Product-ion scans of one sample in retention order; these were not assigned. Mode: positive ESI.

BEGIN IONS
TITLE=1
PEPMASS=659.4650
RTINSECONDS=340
81.026 18
99.075 23
117.087 88
157.103 23
173.115 17
175.130 48
185.115 18
186.122 100
206.138 18
214.139 18
215.144 81
233.174 42
244.166 65
273.186 44
302.206 25
313.199 21
331.219 25
389.249 31
447.292 24
563.373 25
657.485 98
659.457 25
END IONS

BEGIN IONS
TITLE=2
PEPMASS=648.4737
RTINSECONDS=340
87.040 5
99.073 5
101.091 6
108.082 33
115.072 9
117.086 31
137.104 19
157.119 6
166.126 10
175.131 44
195.149 5
204.151 16
233.173 27
234.177 5
262.196 6
271.184 5
291.220 10
337.105 100
338.109 13
425.313 5
645.458 50
646.460 19
END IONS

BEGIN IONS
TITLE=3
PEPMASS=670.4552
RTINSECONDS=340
117.085 3
169.013 1
175.132 1
177.110 1
186.120 3
235.159 1
273.187 1
283.265 2
331.208 1
360.253 2
365.116 1
365.155 1
366.143 1
401.210 1
593.433 1
667.384 3
667.452 8
667.787 4
667.971 3
668.125 2
668.481 4
670.455 100
END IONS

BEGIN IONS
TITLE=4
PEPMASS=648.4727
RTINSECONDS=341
99.076 8
101.090 4
108.080 17
115.070 15
117.087 31
137.104 19
157.118 7
166.126 9
175.130 37
195.152 7
204.153 14
207.097 4
221.113 4
233.173 25
262.194 7
291.192 10
291.212 9
337.104 100
338.108 13
351.217 6
645.450 25
646.458 13
END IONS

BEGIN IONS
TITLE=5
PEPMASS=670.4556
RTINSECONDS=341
157.099 1
175.125 2
273.189 2
365.134 1
426.348 1
446.289 1
563.403 1
622.417 1
651.535 1
666.759 1
667.085 2
667.317 2
667.388 1
667.451 5
667.513 7
667.789 6
667.968 3
668.115 5
668.447 3
668.515 4
668.780 1
670.454 100
END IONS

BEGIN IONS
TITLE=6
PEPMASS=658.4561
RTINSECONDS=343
81.024 31
99.076 26
101.091 20
115.070 45
117.087 92
157.099 18
175.128 28
185.114 100
186.125 37
214.138 39
215.141 37
244.164 87
272.178 19
273.186 20
301.201 26
387.238 38
447.294 31
505.326 19
619.404 22
655.445 45
655.934 49
656.932 20
END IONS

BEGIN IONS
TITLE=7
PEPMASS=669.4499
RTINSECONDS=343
108.082 3
117.086 4
143.104 4
145.117 6
243.162 4
365.137 5
365.156 5
459.325 3
460.324 5
622.418 4
643.589 5
658.966 3
666.386 4
666.446 5
666.512 7
666.650 4
666.750 4
667.401 7
667.464 23
667.514 29
667.786 19
669.451 100
END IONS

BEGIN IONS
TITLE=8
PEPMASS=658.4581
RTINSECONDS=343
99.075 12
115.070 24
117.085 15
185.113 23
186.123 22
206.138 11
214.135 19
215.143 20
217.104 12
243.155 20
273.185 11
305.151 20
361.223 11
438.288 16
447.286 11
563.380 11
619.406 12
655.433 100
655.938 90
656.431 34
656.480 17
656.938 16
END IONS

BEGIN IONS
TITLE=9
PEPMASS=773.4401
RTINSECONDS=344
135.097 2
137.105 2
273.184 2
312.297 2
337.107 24
338.110 5
409.274 2
439.273 2
447.292 2
455.349 3
459.324 100
460.324 24
461.330 7
477.320 2
554.376 3
681.475 2
769.538 3
769.576 5
770.538 3
770.590 3
771.473 2
771.554 4
END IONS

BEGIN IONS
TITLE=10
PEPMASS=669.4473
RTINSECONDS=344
89.052 7
95.012 6
113.129 6
234.106 6
244.154 8
305.156 6
311.296 6
337.112 7
365.138 17
397.227 7
459.323 18
460.338 7
643.588 7
666.441 17
666.509 23
666.656 6
667.125 7
667.335 6
667.450 52
667.518 60
667.789 47
669.450 100
END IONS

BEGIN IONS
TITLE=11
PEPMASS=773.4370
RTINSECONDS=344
175.133 2
221.129 4
337.104 27
409.752 2
438.290 4
446.255 2
447.290 3
459.324 100
460.326 34
461.331 5
477.328 4
563.374 3
736.537 2
769.454 3
769.530 6
770.436 2
770.521 3
770.589 4
770.667 3
771.457 4
771.516 5
771.545 5
END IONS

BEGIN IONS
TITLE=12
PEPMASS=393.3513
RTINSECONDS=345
83.082 10
97.096 12
111.110 10
115.055 13
123.111 10
133.096 20
143.081 12
145.102 18
151.092 10
157.097 20
159.118 24
161.128 10
163.143 16
201.157 9
247.241 10
255.207 15
281.223 18
295.240 21
309.260 22
310.289 9
391.353 9
393.352 100
END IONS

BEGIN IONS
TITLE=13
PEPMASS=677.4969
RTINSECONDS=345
87.041 5
99.077 5
108.081 11
117.087 24
137.102 4
157.118 5
175.131 18
195.145 8
204.152 4
217.097 4
233.174 18
234.185 3
291.216 5
337.105 58
338.115 4
365.138 100
366.139 22
367.144 4
623.322 3
674.120 4
674.479 10
675.473 7
END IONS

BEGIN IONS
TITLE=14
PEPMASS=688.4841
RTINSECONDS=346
99.075 32
117.086 100
157.099 26
175.130 64
176.135 24
186.121 97
215.143 93
233.175 58
235.157 21
244.162 59
273.187 41
291.214 31
302.205 39
331.208 39
373.100 21
389.248 40
447.290 33
505.337 34
621.412 31
679.459 30
685.463 69
686.513 30
END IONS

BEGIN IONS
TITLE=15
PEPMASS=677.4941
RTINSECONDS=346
87.038 13
99.076 11
101.094 9
108.083 29
117.087 42
137.103 22
157.117 7
166.127 11
175.131 25
176.130 5
204.151 16
233.171 23
291.211 7
337.104 50
338.107 18
365.136 100
366.140 18
425.312 5
483.351 5
674.449 6
674.484 6
675.447 9
END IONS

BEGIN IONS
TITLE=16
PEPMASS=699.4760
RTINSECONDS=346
117.087 3
133.068 1
159.139 2
175.128 2
215.150 2
227.159 2
244.167 3
302.217 2
331.241 2
337.103 5
343.856 2
441.355 2
589.451 2
611.407 1
696.447 3
696.492 3
696.563 6
696.993 2
697.455 5
697.501 6
697.589 2
699.477 100
END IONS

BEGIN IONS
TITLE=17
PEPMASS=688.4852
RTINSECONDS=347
81.025 22
99.075 23
117.086 73
157.101 41
175.130 60
186.123 100
206.135 21
215.142 57
233.171 26
244.165 71
273.185 26
302.209 19
302.709 22
389.251 27
447.295 46
505.337 32
506.336 20
563.379 30
621.410 29
685.456 29
686.449 42
686.949 24
END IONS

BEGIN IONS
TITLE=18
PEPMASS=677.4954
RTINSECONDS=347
87.040 8
108.082 69
115.072 31
117.087 67
137.103 25
157.118 17
166.125 41
175.130 56
176.133 8
195.146 13
204.151 31
233.174 69
262.199 18
291.216 24
337.105 70
338.108 9
365.137 100
366.140 30
367.270 13
674.488 9
675.449 11
675.490 19
END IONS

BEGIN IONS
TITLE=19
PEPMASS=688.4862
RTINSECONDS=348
81.026 22
115.070 42
117.087 84
157.101 49
175.131 75
186.121 91
215.144 71
233.170 35
244.166 64
273.184 36
291.212 33
302.207 31
313.199 23
389.250 43
447.290 52
505.341 45
563.376 26
621.420 52
679.453 28
685.460 25
686.445 100
686.949 62
END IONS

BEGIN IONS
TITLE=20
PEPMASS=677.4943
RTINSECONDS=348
99.075 26
101.093 11
108.081 48
115.072 19
117.087 56
118.091 11
137.104 42
157.119 21
166.126 28
175.131 55
195.146 15
204.152 47
233.173 52
262.197 20
291.217 22
320.239 8
337.104 55
338.117 8
365.136 100
366.140 19
483.346 8
675.490 8
END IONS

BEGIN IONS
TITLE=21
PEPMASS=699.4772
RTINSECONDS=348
117.089 1
144.071 1
158.118 1
175.128 1
186.121 1
215.143 1
244.165 1
244.183 1
273.190 1
331.210 1
401.228 1
403.260 1
447.312 1
503.321 1
621.414 1
680.422 1
696.390 1
696.503 2
696.567 1
697.003 3
697.498 3
699.477 100
END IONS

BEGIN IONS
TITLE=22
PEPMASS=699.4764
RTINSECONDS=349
117.087 2
175.129 1
186.120 2
233.175 1
244.163 1
265.171 1
272.187 1
273.182 1
302.206 1
447.294 1
448.291 1
455.362 1
505.340 1
533.102 1
563.361 1
619.417 1
696.427 1
696.494 1
696.522 1
696.993 4
697.502 4
699.478 100
END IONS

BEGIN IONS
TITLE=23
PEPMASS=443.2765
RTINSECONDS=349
135.111 1
149.127 2
191.181 1
205.155 2
205.193 1
221.196 1
233.193 1
235.168 3
285.226 2
287.237 2
325.288 1
329.232 1
405.349 1
423.366 4
425.344 1
425.370 1
440.351 2
440.381 1
441.373 100
443.278 13
END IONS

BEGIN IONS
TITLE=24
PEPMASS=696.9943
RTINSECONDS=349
117.089 52
175.128 47
186.121 47
215.144 75
244.164 62
291.212 41
302.708 37
315.294 36
337.106 33
340.223 36
355.282 32
424.374 39
563.374 70
666.451 31
688.475 35
689.466 39
690.661 35
693.466 84
693.916 40
694.469 42
694.524 100
697.000 90
END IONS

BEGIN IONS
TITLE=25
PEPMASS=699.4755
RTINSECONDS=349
101.092 3
117.088 1
181.092 1
185.117 1
186.122 1
215.151 1
273.197 2
298.317 1
331.217 2
337.100 2
390.255 1
504.310 1
679.468 1
695.447 1
695.497 1
695.540 1
696.497 2
696.555 1
697.003 4
697.384 1
697.503 4
699.476 100
END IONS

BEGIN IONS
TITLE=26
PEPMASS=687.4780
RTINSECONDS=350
81.027 14
99.077 11
101.091 17
115.071 29
117.087 20
175.130 29
185.113 33
186.121 25
214.134 22
215.144 32
233.172 19
243.160 12
244.166 22
273.181 14
389.248 11
447.293 19
503.315 13
505.342 15
679.457 10
684.449 95
684.958 100
685.456 54
END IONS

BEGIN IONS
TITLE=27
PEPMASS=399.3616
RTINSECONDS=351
149.094 11
149.129 16
157.088 10
159.111 25
163.072 13
175.132 11
185.134 17
199.072 13
218.155 10
268.883 10
323.225 10
368.291 14
377.993 16
379.321 13
381.355 33
382.357 16
383.326 18
384.330 11
397.294 16
397.321 16
397.348 43
399.366 100
END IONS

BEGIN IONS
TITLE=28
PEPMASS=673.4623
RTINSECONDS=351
81.026 13
87.040 18
99.073 14
108.082 19
115.070 11
117.087 19
157.124 10
175.133 23
186.121 9
200.122 17
203.127 11
229.140 18
233.177 9
255.157 10
287.188 12
337.107 10
365.132 11
417.251 9
475.290 9
670.454 11
671.473 100
673.468 17
END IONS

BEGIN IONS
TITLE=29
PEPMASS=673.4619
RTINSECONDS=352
81.025 25
87.040 43
89.055 15
101.092 18
115.073 21
145.081 17
157.117 44
186.124 36
200.122 34
203.123 20
215.146 16
229.141 47
235.160 27
258.162 19
262.196 17
287.691 15
337.107 18
359.207 18
365.135 42
417.235 16
670.453 22
671.493 100
END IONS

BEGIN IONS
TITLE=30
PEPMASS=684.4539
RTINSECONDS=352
115.069 3
186.126 4
223.020 4
251.016 3
273.189 4
279.203 7
297.022 9
338.115 10
365.137 8
366.135 10
367.145 9
371.104 6
405.370 4
427.160 4
680.458 7
680.941 20
681.373 5
681.456 19
681.950 7
682.451 7
682.539 7
684.452 100
END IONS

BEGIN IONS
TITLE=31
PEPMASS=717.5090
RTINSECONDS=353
117.087 60
118.090 22
157.101 26
175.129 48
186.121 47
197.113 22
215.144 55
233.175 27
244.162 61
273.189 49
291.222 21
302.210 17
360.256 24
389.256 35
447.296 44
505.343 19
679.459 31
713.495 26
713.533 19
715.503 85
715.529 100
717.507 37
END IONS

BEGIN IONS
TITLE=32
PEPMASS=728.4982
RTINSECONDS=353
81.026 3
99.077 3
108.085 3
117.083 2
137.104 2
157.099 2
157.122 3
166.125 5
186.121 2
233.173 3
273.188 3
337.105 100
338.110 8
413.271 3
724.460 5
724.973 19
725.390 4
725.482 11
725.966 3
726.457 5
726.510 5
728.497 81
END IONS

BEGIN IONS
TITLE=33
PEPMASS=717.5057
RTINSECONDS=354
81.025 37
99.076 42
117.087 99
157.104 50
175.131 73
186.123 67
215.144 81
233.175 59
235.159 26
244.166 100
273.187 88
302.206 58
313.196 26
389.250 65
447.293 60
505.337 65
506.345 30
563.370 42
621.422 44
679.453 30
714.497 26
715.510 86
END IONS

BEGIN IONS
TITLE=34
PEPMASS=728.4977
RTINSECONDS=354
115.070 3
117.086 2
157.103 2
166.127 2
175.130 4
195.144 2
215.149 3
233.177 2
337.104 86
338.110 18
339.110 2
389.257 2
413.263 3
505.336 2
724.461 2
724.968 7
725.464 7
725.548 4
725.976 3
726.013 4
726.510 5
728.496 100
END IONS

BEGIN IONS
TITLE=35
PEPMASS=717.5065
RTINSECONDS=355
81.026 17
99.077 17
101.091 22
117.087 100
157.100 31
175.133 47
186.122 62
215.144 67
233.173 42
244.166 84
273.187 66
302.204 22
331.227 28
360.245 18
389.251 39
429.287 17
447.293 33
505.339 33
563.384 45
621.421 33
715.531 36
717.504 19
END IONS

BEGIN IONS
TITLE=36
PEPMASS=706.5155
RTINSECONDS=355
99.075 31
101.095 18
108.081 54
115.071 39
117.088 88
137.103 67
157.121 33
166.126 60
175.131 93
204.154 46
224.170 24
233.175 84
262.194 41
291.217 26
337.104 54
365.136 100
366.141 19
483.350 22
702.954 31
703.458 38
703.498 23
703.527 19
END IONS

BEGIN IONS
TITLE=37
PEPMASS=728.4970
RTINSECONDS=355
117.086 4
166.124 2
175.129 3
186.119 2
215.144 3
244.162 2
331.230 2
337.103 26
338.107 5
339.110 2
389.267 3
447.295 2
724.472 3
724.544 2
724.965 6
725.475 4
725.559 2
725.967 3
726.013 4
726.514 3
726.588 1
728.497 100
END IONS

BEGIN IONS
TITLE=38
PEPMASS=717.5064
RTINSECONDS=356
81.025 24
99.077 14
115.072 27
117.086 70
157.102 35
175.132 54
186.123 100
206.140 16
215.144 47
233.173 34
244.165 74
273.188 58
291.217 16
302.205 41
331.206 16
389.252 43
447.295 30
505.333 40
563.377 23
621.419 25
679.462 20
715.526 22
END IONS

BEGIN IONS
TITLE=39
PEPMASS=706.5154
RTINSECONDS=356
87.037 16
99.075 19
101.088 18
108.081 67
115.071 28
117.087 88
137.104 38
157.120 17
166.127 46
175.130 92
195.146 29
204.154 41
233.174 100
262.196 15
291.215 29
337.105 14
349.263 14
365.137 48
367.275 10
702.955 26
703.453 32
703.510 11
END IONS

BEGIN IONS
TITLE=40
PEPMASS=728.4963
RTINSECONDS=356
115.074 1
157.120 1
175.129 1
186.121 1
215.144 2
233.172 1
244.167 2
273.189 1
313.842 1
329.200 1
337.102 1
375.256 1
447.309 1
621.438 1
679.462 1
724.963 2
725.498 2
725.820 1
726.023 3
726.518 3
726.992 1
728.498 100
END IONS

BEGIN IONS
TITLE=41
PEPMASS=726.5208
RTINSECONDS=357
99.074 39
108.081 96
115.072 83
117.083 77
118.090 34
137.103 58
166.125 47
175.133 100
195.804 46
231.157 31
233.172 79
337.102 48
349.263 42
425.304 32
455.319 40
679.456 36
680.460 34
685.427 33
723.524 54
724.460 89
724.533 68
724.974 35
END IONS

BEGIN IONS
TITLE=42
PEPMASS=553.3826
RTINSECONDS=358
149.058 2
184.097 3
194.977 2
217.200 2
225.088 2
241.192 2
421.374 2
455.376 2
470.297 2
471.363 20
472.385 3
491.016 2
534.459 2
550.484 3
550.541 2
550.629 97
551.032 2
551.302 2
551.407 3
551.503 3
551.633 36
553.383 100
END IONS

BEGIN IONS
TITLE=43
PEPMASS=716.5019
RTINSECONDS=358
81.026 11
115.071 13
117.088 13
156.093 8
157.101 15
175.129 13
185.119 22
186.123 33
214.131 8
215.142 21
233.171 8
244.167 15
273.184 20
331.227 10
445.265 7
505.330 9
713.474 100
713.558 8
713.974 77
714.471 30
714.553 9
714.982 10
END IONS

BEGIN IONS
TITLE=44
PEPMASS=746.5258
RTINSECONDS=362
117.087 15
157.101 21
157.120 13
175.130 17
186.123 28
215.145 34
233.174 15
244.165 25
273.186 13
302.208 12
331.233 10
360.754 14
389.251 24
447.298 25
448.288 10
505.336 12
506.349 10
563.375 18
621.417 16
743.565 22
744.562 16
744.842 100
END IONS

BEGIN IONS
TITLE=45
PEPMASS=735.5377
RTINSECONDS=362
87.038 17
99.076 31
101.091 18
108.082 40
115.071 28
117.086 86
137.103 47
157.121 49
166.130 38
175.132 100
195.149 41
204.153 48
231.161 17
233.172 85
291.219 30
337.107 24
425.309 16
641.430 18
732.496 20
733.492 19
733.545 61
735.538 27
END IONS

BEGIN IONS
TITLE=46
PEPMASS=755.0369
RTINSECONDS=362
157.122 36
175.134 30
196.135 26
206.123 25
209.015 28
215.141 45
216.167 29
217.180 28
232.207 26
233.174 34
277.204 27
298.876 27
331.230 32
389.266 38
391.768 26
447.303 31
505.323 29
630.550 26
671.126 27
751.519 100
752.490 40
753.496 74
END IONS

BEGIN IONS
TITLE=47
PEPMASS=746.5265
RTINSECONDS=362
81.026 17
99.076 34
117.087 83
157.101 19
157.118 19
175.131 56
186.123 68
215.142 73
233.174 35
244.166 64
273.186 53
302.205 35
331.212 16
360.251 21
389.261 24
447.292 22
505.330 29
563.379 27
621.418 31
679.462 20
743.552 18
744.842 100
END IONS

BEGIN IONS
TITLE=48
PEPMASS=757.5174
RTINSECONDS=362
99.074 2
115.073 1
117.086 3
175.130 2
186.123 3
215.145 2
233.174 1
273.188 2
365.133 1
380.244 1
445.237 2
505.322 1
563.384 1
679.451 1
737.511 1
746.523 1
754.452 1
754.497 1
754.545 2
755.042 6
755.548 3
757.519 100
END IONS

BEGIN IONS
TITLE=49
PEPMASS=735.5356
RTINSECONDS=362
87.040 26
99.077 27
101.090 24
108.080 41
115.072 32
117.088 64
137.103 45
157.121 51
166.125 41
175.131 88
195.147 46
204.152 40
233.173 100
248.162 12
251.185 17
262.192 28
267.175 13
291.217 36
320.233 19
349.264 17
367.268 13
407.302 13
END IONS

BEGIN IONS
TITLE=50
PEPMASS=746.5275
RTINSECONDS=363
81.025 30
99.076 36
115.072 33
117.088 63
157.099 34
157.120 31
175.131 32
185.115 42
186.122 95
214.137 32
215.144 100
233.174 35
244.165 81
273.186 71
302.208 49
302.709 31
331.231 43
447.295 57
505.339 38
621.419 33
679.459 31
744.844 69
END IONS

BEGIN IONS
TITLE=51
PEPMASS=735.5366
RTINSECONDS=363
87.038 17
99.076 28
101.091 17
108.082 41
115.072 28
117.087 55
137.103 51
157.120 23
166.126 40
175.130 100
195.148 21
204.152 35
224.172 12
233.173 97
262.195 28
291.215 36
291.716 15
309.227 17
320.234 18
349.263 8
367.270 12
467.315 10
END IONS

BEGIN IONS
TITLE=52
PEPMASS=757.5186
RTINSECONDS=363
99.075 1
108.079 1
115.074 1
117.087 2
175.133 1
186.121 1
233.173 1
244.162 2
273.192 1
302.200 1
445.225 1
447.292 1
505.336 1
563.375 1
679.448 1
737.499 1
753.549 1
753.973 1
754.514 2
755.036 2
755.537 5
757.518 100
END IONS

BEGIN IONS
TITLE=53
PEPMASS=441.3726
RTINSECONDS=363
109.098 8
149.130 10
151.150 8
153.091 10
189.167 8
205.194 14
207.036 9
217.195 9
223.168 9
231.212 9
245.229 19
246.241 8
265.252 8
283.242 12
285.256 8
299.233 9
405.355 9
423.362 12
425.354 8
425.374 10
439.355 17
441.379 100
END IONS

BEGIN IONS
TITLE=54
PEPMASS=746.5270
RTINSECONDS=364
115.071 30
117.087 77
157.104 23
157.117 25
175.131 63
185.114 25
186.122 95
215.144 100
233.173 35
244.165 56
272.178 23
273.187 85
302.207 52
331.228 32
360.253 25
389.252 31
447.294 48
505.334 34
563.375 40
621.414 26
737.500 38
744.842 61
END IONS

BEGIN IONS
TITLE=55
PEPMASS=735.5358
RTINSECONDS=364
87.038 23
99.074 29
108.082 83
115.070 25
117.087 75
137.104 58
157.120 28
159.134 14
166.126 60
173.114 12
175.130 100
195.147 24
204.152 36
224.169 11
233.173 90
262.196 49
291.216 55
349.262 14
367.271 20
409.771 13
425.310 15
483.350 12
END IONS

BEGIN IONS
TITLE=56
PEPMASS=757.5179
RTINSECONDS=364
117.088 2
175.127 1
186.126 1
215.144 2
244.163 2
302.211 1
311.210 1
341.267 1
389.249 1
445.231 1
505.336 1
563.378 1
679.458 1
737.497 1
746.507 1
753.552 1
754.503 1
755.042 4
755.466 1
755.548 4
755.610 2
757.518 100
END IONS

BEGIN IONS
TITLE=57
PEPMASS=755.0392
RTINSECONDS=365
117.087 23
157.099 23
157.118 21
175.133 21
185.114 26
186.123 41
233.175 33
235.156 20
244.162 21
302.717 18
313.198 25
337.103 77
389.263 26
505.340 40
563.375 30
679.467 35
737.511 22
751.444 21
751.518 39
752.552 18
753.487 100
755.040 48
END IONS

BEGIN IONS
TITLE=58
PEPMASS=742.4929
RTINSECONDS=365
99.077 27
101.092 25
117.086 52
157.100 24
175.134 32
185.112 26
186.121 54
215.144 34
233.176 22
244.165 39
273.188 34
302.210 27
389.253 24
445.276 27
447.296 28
505.342 25
563.379 30
621.416 30
679.465 32
737.500 21
739.567 32
742.495 100
END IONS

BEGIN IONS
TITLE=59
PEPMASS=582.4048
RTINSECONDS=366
111.076 2
113.048 2
171.102 2
175.143 3
178.158 3
185.134 2
193.165 3
233.179 3
255.229 3
269.936 2
279.188 2
289.105 2
371.231 3
426.280 2
429.373 5
465.206 2
558.018 4
564.477 2
579.361 2
579.425 7
579.467 2
582.401 100
END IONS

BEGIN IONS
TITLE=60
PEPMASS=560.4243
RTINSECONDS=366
84.082 9
105.033 9
115.108 33
116.113 14
117.086 100
135.104 8
173.154 28
175.133 58
176.138 8
177.123 9
233.175 17
255.207 8
287.203 9
291.220 17
343.196 8
415.318 8
429.378 9
507.421 8
539.776 11
557.368 9
557.448 20
558.404 12
END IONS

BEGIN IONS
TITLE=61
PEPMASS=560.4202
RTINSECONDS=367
99.075 11
115.107 37
117.052 17
117.087 100
159.135 10
173.153 46
175.131 63
183.135 10
191.186 10
204.156 10
221.109 10
233.172 13
291.221 16
310.305 10
335.401 9
368.269 10
412.738 11
504.343 10
539.444 10
557.396 11
558.357 12
558.409 16
END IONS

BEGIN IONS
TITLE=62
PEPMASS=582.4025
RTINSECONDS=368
113.128 1
115.103 2
117.085 1
167.150 2
167.172 1
186.122 1
214.153 4
243.182 1
267.124 1
277.228 1
337.109 1
370.947 1
429.372 1
563.429 2
571.394 2
579.349 1
579.427 2
579.514 1
579.659 3
579.950 2
580.423 4
582.403 100
END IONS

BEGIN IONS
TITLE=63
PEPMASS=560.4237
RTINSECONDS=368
93.064 8
99.075 16
115.073 20
115.106 55
117.086 100
118.094 14
173.152 44
174.140 7
175.128 54
176.133 8
179.139 7
213.119 10
231.192 11
233.173 10
273.118 8
299.292 8
337.098 12
346.191 8
367.263 10
372.294 8
503.318 14
557.455 8
END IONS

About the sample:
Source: Homo sapiens
Instrument: maXis
Clinical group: healthy
Material: skin
Title: DrugMetabolism
MassIVE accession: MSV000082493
